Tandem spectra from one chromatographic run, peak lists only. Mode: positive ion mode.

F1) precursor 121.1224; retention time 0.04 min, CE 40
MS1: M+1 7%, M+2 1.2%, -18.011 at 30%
**>10%** 107.0729	105.0698	93.0702	79.0544	65.0393

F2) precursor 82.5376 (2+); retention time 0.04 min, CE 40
**>10%** 100.0245	72.0283	71.5302	71.0295	62.0243	55.0548
**<10%** 80.0351	63.0230	62.5250

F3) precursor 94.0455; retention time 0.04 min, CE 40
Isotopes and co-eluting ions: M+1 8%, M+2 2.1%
**>10%** 72.0282	71.0296	62.0243
**<10%** 82.0141	80.0348	67.0548	63.0230

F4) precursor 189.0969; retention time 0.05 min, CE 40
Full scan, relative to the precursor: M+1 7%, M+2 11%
**>10%** 147.0504	105.0035	87.9937	86.9932	68.9826
**<10%** 165.0609	148.0519	123.0133	106.0040	69.9834

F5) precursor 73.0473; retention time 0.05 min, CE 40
**>10%** 73.0473	71.0296	62.0244	61.0109	55.0548
**<10%** 71.5299	62.9900	57.0340	56.0578	56.0501

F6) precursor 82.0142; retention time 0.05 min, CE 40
**>10%** 82.0141	71.0296	62.0243	55.0548
**<10%** 80.0351	78.0370	56.9652

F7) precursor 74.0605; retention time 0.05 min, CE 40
**>10%** 74.0605	71.0296
**<10%** 72.0286	71.5303	63.0229	62.5252	62.0243	57.0342	56.9654	56.0502

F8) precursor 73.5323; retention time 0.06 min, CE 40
**>10%** 72.0287	71.5304	71.0296	62.0245	61.0111	56.0501	55.0548
**<10%** 62.9900	57.0341	55.0184

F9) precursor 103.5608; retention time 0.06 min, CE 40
**>10%** 100.0246	84.9601	82.0144	72.0286	71.0295	62.9902	62.0245	60.0810	58.0659

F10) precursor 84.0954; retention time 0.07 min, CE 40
**>10%** 72.0283	63.0230	56.0577	56.0502
**<10%** 81.0340	71.9529	67.0549	56.9656	55.0551	53.0029

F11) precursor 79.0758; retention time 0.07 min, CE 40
**>10%** 77.0389	63.9983	61.0111	60.9868	56.9652	53.0391	53.0029

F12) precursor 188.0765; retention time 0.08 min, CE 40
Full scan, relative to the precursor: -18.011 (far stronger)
**>10%** 147.0503	128.0194	105.0034	86.9931	68.9826
**<10%** 165.0611	146.0313	129.0396	123.0141	110.0083

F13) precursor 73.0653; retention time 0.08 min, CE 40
**>10%** 73.0651	71.0296	62.0242	61.0111	56.0502	55.0548
**<10%** 71.5299	62.9900	57.0341	55.0181

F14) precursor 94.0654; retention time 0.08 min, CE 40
**>10%** 94.0654	72.0283	71.0296	62.0243
**<10%** 82.0141	80.0345	77.0393	67.0546	63.0228

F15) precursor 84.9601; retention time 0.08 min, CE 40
**>10%** 84.9600	69.0701	69.0337	56.9653	56.0499
**<10%** 71.9529	67.0547	56.0580	53.0029

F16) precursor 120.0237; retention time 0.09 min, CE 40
**>10%** 105.0689	103.0539	93.0696	93.0335	92.0574	91.0543	65.0390

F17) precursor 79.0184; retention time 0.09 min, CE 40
**>10%** 79.0217	77.0389	63.9981	61.0111	56.9654	53.0391	53.0028	51.0240
**<10%** 60.9875	53.1768

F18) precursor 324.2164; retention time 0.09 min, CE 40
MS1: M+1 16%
**>10%** 303.0395	149.0249	78.5912

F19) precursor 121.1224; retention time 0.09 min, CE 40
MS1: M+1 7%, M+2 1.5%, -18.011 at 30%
**>10%** 105.0696	103.0533	93.0701	91.0549	79.0553	65.0393

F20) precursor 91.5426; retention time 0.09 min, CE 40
**>10%** 73.0473	72.9376	65.0391
**<10%** 82.0142	74.0483	71.0297	60.9583	56.9654

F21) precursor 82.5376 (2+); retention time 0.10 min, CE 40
**>10%** 100.0245	72.0283	71.5302	71.0295	62.0243	55.0548
**<10%** 80.0348	63.0230	62.5249

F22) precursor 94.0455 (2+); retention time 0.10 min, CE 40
**>10%** 72.0283	71.5303	71.0296	62.0243
**<10%** 100.0248	82.0143	80.0347	67.0547	63.0229	62.5249

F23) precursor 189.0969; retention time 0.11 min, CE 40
**>10%** 147.0504	105.0034	87.9939	86.9930	68.9826
**<10%** 165.0600	148.0512	123.0142	106.0041	69.9837

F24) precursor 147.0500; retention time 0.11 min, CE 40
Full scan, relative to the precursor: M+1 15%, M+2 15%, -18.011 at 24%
**>10%** 119.8584	110.8909	105.0029	96.9041	91.0548	86.9933	68.9829

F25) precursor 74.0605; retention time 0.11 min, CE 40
**>10%** 74.0605	71.0295
**<10%** 72.0283	71.5304	62.5249	62.0240	58.0292	57.0341	56.9653	56.0500

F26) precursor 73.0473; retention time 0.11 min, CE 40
**>10%** 73.0473	71.0296	62.0243	61.0109	55.0548
**<10%** 71.5301	62.9902	62.5254	56.0501	55.0185

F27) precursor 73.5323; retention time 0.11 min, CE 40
**>10%** 71.5306	71.0295	62.0245	61.0110	56.0501	55.0548
**<10%** 62.9903	62.5250	57.0340	56.0583

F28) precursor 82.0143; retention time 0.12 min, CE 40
**>10%** 82.0141	71.0295	62.0243	55.0548
**<10%** 80.0348	56.9654

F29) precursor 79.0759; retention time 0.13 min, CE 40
**>10%** 77.0387	63.9980	61.0112	60.9871	56.9656	53.0391	53.0026
**<10%** 56.1402	51.5183	51.0236

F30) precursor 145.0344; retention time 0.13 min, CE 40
**>10%** 145.0338	135.0493	117.0396	105.0038	99.0440	99.0297	86.9927	84.9604	68.9826

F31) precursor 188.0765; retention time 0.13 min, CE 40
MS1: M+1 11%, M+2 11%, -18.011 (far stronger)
**>10%** 147.0501	105.0034	86.9930	68.9826
**<10%** 165.0611	129.0400	128.0194	123.0142	110.0082

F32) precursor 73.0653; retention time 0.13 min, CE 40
**>10%** 73.0653	71.5305	71.0295	62.9901	62.0244	61.0109	56.0501	55.0548
**<10%** 57.0338	56.0582

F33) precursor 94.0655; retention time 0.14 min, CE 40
**>10%** 94.0654	72.0283	71.0296	62.0243
**<10%** 82.0141	80.0341	67.0548	63.0230	55.0546

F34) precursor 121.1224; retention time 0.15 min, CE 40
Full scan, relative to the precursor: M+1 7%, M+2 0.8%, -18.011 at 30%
**>10%** 107.0727	105.0704	103.0546	93.0703	91.0544	79.0551	65.0392

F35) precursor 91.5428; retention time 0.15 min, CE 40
**>10%** 82.0139	73.0473	72.9375	65.0391
**<10%** 74.0488	71.0298	56.9654

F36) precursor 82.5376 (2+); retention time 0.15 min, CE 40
**>10%** 100.0245	72.0282	71.5302	71.0295	62.0243	55.0548
**<10%** 82.5377	80.0348	63.0230	62.5250

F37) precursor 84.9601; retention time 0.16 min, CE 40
**>10%** 84.9600	71.9527	56.9657	56.0505
**<10%** 69.0706	69.0344	67.0549	57.0708	56.0575

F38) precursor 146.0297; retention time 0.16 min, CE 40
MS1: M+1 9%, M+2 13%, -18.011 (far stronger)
**>10%** 117.0697	105.0038	91.0541	86.9932

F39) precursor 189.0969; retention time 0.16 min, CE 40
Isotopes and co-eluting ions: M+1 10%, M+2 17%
**>10%** 147.0498	105.0035	87.9941	86.9931	68.9826
**<10%** 148.0521	129.0409	123.0139	106.0044	69.9833

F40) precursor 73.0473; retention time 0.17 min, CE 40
**>10%** 73.0472	71.0296	62.0242	61.0108	56.0501	55.0548
**<10%** 71.5301	62.9901	56.0580	55.0185

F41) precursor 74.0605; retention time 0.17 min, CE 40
**>10%** 74.0605	71.0295
**<10%** 72.0284	71.5300	62.0243	58.0290	57.0341	56.9653	56.0582	56.0499

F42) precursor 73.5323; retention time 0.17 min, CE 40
**>10%** 72.0279	71.5304	71.0295	62.9903	62.0243	61.0108	56.0501	55.0548
**<10%** 57.0340	56.0581

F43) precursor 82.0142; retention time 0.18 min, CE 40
**>10%** 82.0142	71.0295	62.0243	55.0548
**<10%** 80.0346	56.9653

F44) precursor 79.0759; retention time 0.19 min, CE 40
**>10%** 77.0390	63.9983	61.0111	60.9870	56.9652	53.0391	53.0030
**<10%** 70.8100	60.9512	51.0236

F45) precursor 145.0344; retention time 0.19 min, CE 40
**>10%** 145.0321	135.0506	117.0394	99.0446	99.0305	86.9933	84.9599	68.9827

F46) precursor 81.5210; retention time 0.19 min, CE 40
**>10%** 79.0546	71.0295	62.0243
**<10%** 56.9653	53.0392

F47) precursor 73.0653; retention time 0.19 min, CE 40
**>10%** 73.0653	71.5304	71.0296	62.9902	62.0243	61.0110	56.0502	55.0548
**<10%** 57.0340	55.0183

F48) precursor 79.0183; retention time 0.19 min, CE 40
**>10%** 79.0214	63.9981	61.0112	60.9872	56.9653	53.0391	53.0030
**<10%** 77.0397	65.7838	51.0234

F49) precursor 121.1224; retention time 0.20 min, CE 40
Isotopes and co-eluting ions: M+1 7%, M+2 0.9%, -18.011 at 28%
**>10%** 105.0691	95.0503	93.0703	91.0549	79.0548	65.0390

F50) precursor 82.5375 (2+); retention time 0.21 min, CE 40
**>10%** 100.0245	72.0282	71.5302	71.0295	62.0243	55.0548
**<10%** 80.0349	63.0231	62.5250

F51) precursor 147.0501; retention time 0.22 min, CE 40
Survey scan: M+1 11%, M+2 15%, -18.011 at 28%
**>10%** 119.0865	105.0043	86.9928	73.0769	68.9827

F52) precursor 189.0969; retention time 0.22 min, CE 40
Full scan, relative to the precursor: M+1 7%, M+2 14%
**>10%** 147.0501	106.0041	105.0034	87.9936	86.9930	68.9826
**<10%** 165.0603	148.0507	123.0139	69.9833

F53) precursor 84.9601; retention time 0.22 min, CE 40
**>10%** 84.9601	69.0708	67.0546	56.9653	56.0582	56.0502
**<10%** 71.9521	69.0337	57.0341

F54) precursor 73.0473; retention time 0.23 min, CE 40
**>10%** 73.0473	71.0296	62.0244	61.0109	56.0501	55.0548
**<10%** 71.5303	62.9901	57.0339	55.0186

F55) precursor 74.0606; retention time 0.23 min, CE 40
**>10%** 74.0605	71.0296
**<10%** 72.0282	71.5303	62.5250	62.0244	58.0292	57.0340	56.9653	56.0500

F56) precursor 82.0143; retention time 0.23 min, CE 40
**>10%** 82.0142	71.0296	62.0243	55.0548
**<10%** 80.0348	56.9655

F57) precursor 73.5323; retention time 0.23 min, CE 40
**>10%** 72.0280	71.5306	71.0296	62.9902	62.0244	61.0110	57.0339	56.0501	55.0548
**<10%** 62.5253

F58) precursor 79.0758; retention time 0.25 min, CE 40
**>10%** 77.0393	63.9982	61.0111	56.9653	53.0392	53.0029	51.0233
**<10%** 68.2365	67.6153	60.9872

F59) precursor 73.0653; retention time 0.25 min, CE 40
**>10%** 73.0652	71.0295	62.9902	62.0244	61.0109	56.0501	55.0548
**<10%** 71.5301	57.0338	55.0187

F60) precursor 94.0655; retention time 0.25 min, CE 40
**>10%** 94.0654	72.0282	71.0296	62.0243
**<10%** 82.0144	80.0350	77.0389	67.0548	63.0232	55.0547

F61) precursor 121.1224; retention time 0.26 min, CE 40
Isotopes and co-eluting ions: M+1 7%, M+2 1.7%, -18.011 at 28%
**>10%** 107.0745	105.0711	95.0500	93.0708	79.0560	65.0395

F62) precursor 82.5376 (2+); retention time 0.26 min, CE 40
**>10%** 72.0282	71.5302	71.0295	62.0243	55.0548
**<10%** 100.0247	80.0346	63.0230	62.5251

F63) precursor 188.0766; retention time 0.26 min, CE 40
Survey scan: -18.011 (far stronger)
**>10%** 147.0504	105.0035	86.9931	68.9827
**<10%** 165.0619	129.0398	128.0200	123.0139	110.0091	82.0145

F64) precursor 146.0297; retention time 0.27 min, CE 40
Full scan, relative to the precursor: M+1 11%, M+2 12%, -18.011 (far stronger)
**>10%** 119.0856	105.0036	86.9932	68.9827

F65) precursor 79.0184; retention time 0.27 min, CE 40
**>10%** 79.0217	77.0390	63.9980	61.0110	56.9651	53.0392	53.0027
**<10%** 60.9872	51.0238

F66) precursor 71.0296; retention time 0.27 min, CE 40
**>10%** 71.0296	62.0245	57.0580	55.0549	53.0026
**<10%** 65.7811

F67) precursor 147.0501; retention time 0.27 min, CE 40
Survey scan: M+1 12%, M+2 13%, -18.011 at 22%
**>10%** 126.0510	105.0037	91.0538	86.9934	80.0932	68.9828	66.9310

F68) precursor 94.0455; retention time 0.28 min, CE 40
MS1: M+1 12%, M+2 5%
**>10%** 72.0283	71.0296	62.0243
**<10%** 82.0141	80.0351	77.0395	67.0548	63.0232	55.0550	53.0393

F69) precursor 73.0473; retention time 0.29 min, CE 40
**>10%** 73.0473	71.0295	62.0244	61.0109	55.0548
**<10%** 71.5303	62.9903	57.0344	56.0500	55.0185

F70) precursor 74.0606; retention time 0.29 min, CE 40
**>10%** 74.0605	71.0296
**<10%** 72.0285	71.5302	63.0232	62.5247	62.0243	57.0341	56.9652	56.0499

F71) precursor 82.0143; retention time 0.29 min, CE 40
**>10%** 82.0143	71.0296	62.0244	55.0548
**<10%** 80.0349	56.9653

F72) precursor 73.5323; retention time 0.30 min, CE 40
**>10%** 71.5296	71.0296	62.0243	61.0109	56.0499	55.0548
**<10%** 72.0286	62.9900	57.0339	55.0183

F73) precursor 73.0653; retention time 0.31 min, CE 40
**>10%** 73.0651	71.0296	62.0244	61.0112	56.0501	55.0548
**<10%** 71.5302	62.9902	57.0341	56.0577

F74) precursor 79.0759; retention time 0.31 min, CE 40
**>10%** 63.9983	61.0112	60.9872	56.9654	53.0392	53.0030
**<10%** 77.0393	57.9508	51.0236

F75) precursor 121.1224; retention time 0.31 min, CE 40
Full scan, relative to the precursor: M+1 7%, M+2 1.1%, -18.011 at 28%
**>10%** 107.0728	105.0697	93.0706	93.0336	91.0546	79.0542	68.9503	65.0391

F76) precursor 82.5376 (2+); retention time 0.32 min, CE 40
**>10%** 72.0283	71.5302	71.0296	62.0243	55.0548
**<10%** 100.0246	80.0346	63.0230	62.5251

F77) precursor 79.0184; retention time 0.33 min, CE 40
**>10%** 79.0216	77.0391	63.9982	61.0111	60.9872	56.9655	53.0392	53.0029
**<10%** 51.0236

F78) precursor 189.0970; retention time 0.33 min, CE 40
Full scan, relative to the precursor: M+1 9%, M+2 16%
**>10%** 147.0501	105.0034	87.9935	86.9931	68.9826
**<10%** 165.0596	148.0517	123.0137	106.0043	69.9835

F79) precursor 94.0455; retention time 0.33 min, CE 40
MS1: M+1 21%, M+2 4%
**>10%** 72.0284	71.0296	67.0549	62.0243
**<10%** 82.0143	80.0349	77.0389	63.0232	55.0548	53.0393

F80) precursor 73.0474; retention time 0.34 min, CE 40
**>10%** 73.0473	71.0296	62.0245	61.0110	55.0548
**<10%** 71.5299	62.9902	57.0341	56.0501	55.0183

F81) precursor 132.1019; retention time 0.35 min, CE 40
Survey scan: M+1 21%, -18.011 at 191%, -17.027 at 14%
**>10%** 105.0702	91.0543	90.9035	86.0970

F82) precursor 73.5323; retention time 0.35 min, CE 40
**>10%** 71.0294	62.0243	61.0110	56.0498	55.0548
**<10%** 71.5301	62.9900	57.0340	56.0583	53.0391

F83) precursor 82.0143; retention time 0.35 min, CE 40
**>10%** 82.0142	71.0295	62.0243	55.0548
**<10%** 80.0346	56.9654

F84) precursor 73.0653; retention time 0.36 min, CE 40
**>10%** 73.0653	71.0296	62.0244	61.0108	56.0501	55.0548
**<10%** 62.9902	57.0341	56.0581	55.0187

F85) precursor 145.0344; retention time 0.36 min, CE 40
**>10%** 145.0343	135.0508	117.0397	99.0441	99.0305	98.9551	86.9930	84.9599	71.0492	68.9825

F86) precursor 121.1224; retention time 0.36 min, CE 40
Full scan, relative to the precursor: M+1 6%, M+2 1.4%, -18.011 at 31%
**>10%** 107.0726	105.0685	103.0548	93.0698	91.0542	65.0389

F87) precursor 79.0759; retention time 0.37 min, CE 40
**>10%** 77.0389	63.9981	61.0112	60.9871	56.9653	53.0392	53.0028
**<10%** 69.5762	66.7152

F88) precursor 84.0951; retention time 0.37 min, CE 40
**>10%** 72.0283	63.0231	56.9652	56.0574	56.0502	53.0027
**<10%** 71.9518	71.0299	67.0542	55.0546

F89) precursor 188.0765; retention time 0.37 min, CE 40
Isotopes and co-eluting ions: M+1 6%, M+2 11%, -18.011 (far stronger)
**>10%** 147.0503	105.0034	86.9931	68.9826
**<10%** 165.0634	146.0312	129.0399	128.0190	123.0141	110.0084

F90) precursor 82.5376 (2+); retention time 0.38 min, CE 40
**>10%** 100.0246	72.0282	71.5302	71.0296	62.0243	55.0548
**<10%** 80.0347	63.0230	62.5250

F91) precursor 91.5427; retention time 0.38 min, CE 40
**>10%** 82.0144	73.0472	72.9376	71.0295	65.0389
**<10%** 83.0153	80.0348	74.0472	62.0243	56.9654

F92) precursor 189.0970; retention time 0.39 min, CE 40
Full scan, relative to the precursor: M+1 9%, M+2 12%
**>10%** 147.0501	105.0034	87.9939	86.9930	68.9826
**<10%** 165.0612	148.0514	123.0138	106.0043	69.9832

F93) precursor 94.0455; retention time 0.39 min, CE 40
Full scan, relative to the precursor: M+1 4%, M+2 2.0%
**>10%** 72.0283	71.0295	62.0243
**<10%** 82.0141	80.0350	67.0545	63.0231

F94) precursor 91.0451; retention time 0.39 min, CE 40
**>10%** 82.0141	73.0473	72.9374	71.0293	65.0392	56.9651
**<10%** 80.0369	74.0472	66.0220	62.0242

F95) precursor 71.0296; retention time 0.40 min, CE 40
**>10%** 71.0296	62.0243	55.0548
**<10%** 63.0233	62.5247	57.0578	53.0388	53.0028

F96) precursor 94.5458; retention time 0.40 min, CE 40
**>10%** 72.0282	71.0296	62.0243
**<10%** 82.0143	80.0350	67.0545	63.0230

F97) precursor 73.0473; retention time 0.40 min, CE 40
**>10%** 73.0473	71.5300	71.0296	62.0243	61.0110	55.0548
**<10%** 62.9902	62.5252	56.0580	56.0502

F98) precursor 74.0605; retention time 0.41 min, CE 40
**>10%** 74.0605	72.0283	71.5301	71.0296	62.0243
**<10%** 63.0233	62.5250	58.0658	57.0340	56.0500

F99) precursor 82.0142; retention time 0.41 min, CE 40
**>10%** 82.0142	71.0296	62.0243
**<10%** 80.0349	55.0548

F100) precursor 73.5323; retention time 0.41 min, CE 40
**>10%** 72.0282	71.5303	71.0296	62.0244	61.0112	55.0548
**<10%** 63.0230	62.5246	56.0580	56.0501

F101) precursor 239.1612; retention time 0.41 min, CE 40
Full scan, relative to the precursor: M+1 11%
**>10%** 239.1614
**<10%** 193.1084	192.9872	178.0980	103.9684	84.0811	73.0647

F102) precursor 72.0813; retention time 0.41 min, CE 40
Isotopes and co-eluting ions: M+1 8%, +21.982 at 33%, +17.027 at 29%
**>10%** 72.0812	55.0548
**<10%** 62.9907	61.0109	57.0577	55.0185	53.0394

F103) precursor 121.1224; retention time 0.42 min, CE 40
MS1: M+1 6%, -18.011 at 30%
**>10%** 93.0699	80.0950

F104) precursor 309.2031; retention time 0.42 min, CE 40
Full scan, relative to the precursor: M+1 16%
**>10%** 309.2029	280.9050
**<10%** 303.0784	281.9067	80.9481

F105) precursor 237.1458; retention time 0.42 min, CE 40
**>10%** 237.1461
**<10%** 129.1024

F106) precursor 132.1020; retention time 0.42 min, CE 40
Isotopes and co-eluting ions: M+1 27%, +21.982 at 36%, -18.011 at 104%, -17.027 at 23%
**>10%** 116.0713	105.0703	86.0972	84.0817	70.0656

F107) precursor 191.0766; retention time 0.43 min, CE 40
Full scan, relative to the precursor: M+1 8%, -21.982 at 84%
**>10%** 191.0763
**<10%** 149.0484	122.9244	107.0007	105.9631	88.9909	70.9799

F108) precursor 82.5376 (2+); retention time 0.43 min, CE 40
**>10%** 72.0283	71.5301	71.0295	62.0243
**<10%** 100.0246	80.0346	63.0228	62.5251	55.0547

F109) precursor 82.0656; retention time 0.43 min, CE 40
**>10%** 71.0295	62.0243
**<10%** 80.0346	55.0547

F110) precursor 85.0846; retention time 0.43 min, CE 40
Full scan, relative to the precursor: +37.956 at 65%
**>10%** 85.0847	71.0734	57.0534
**<10%** 56.0503

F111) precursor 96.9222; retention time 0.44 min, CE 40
**>10%** 96.9220
**<10%** 62.5153

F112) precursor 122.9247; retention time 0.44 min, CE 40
**>10%** 100.0760	72.0813	51.6537

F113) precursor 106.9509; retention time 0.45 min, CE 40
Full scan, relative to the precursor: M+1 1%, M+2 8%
**>10%** 73.8245	68.0971	60.0448

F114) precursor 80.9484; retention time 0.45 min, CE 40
**>10%** 80.9482
**<10%** 79.0543	59.9631

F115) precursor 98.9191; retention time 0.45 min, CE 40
**>10%** 98.9193	82.0142	72.0448	58.0655

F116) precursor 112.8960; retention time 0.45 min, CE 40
**>10%** 112.8957
**<10%** 91.0578	84.0814	73.0472

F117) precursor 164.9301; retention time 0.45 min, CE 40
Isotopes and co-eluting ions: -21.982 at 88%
**>10%** 164.9298	62.9822
**<10%** 96.9219

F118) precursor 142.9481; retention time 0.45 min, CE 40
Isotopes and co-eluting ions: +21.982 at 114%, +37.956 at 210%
**>10%** 142.9477	124.9378	106.8857	84.0812

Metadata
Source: Homo sapiens
MS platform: Thermo Orbitrap Exploris 120
This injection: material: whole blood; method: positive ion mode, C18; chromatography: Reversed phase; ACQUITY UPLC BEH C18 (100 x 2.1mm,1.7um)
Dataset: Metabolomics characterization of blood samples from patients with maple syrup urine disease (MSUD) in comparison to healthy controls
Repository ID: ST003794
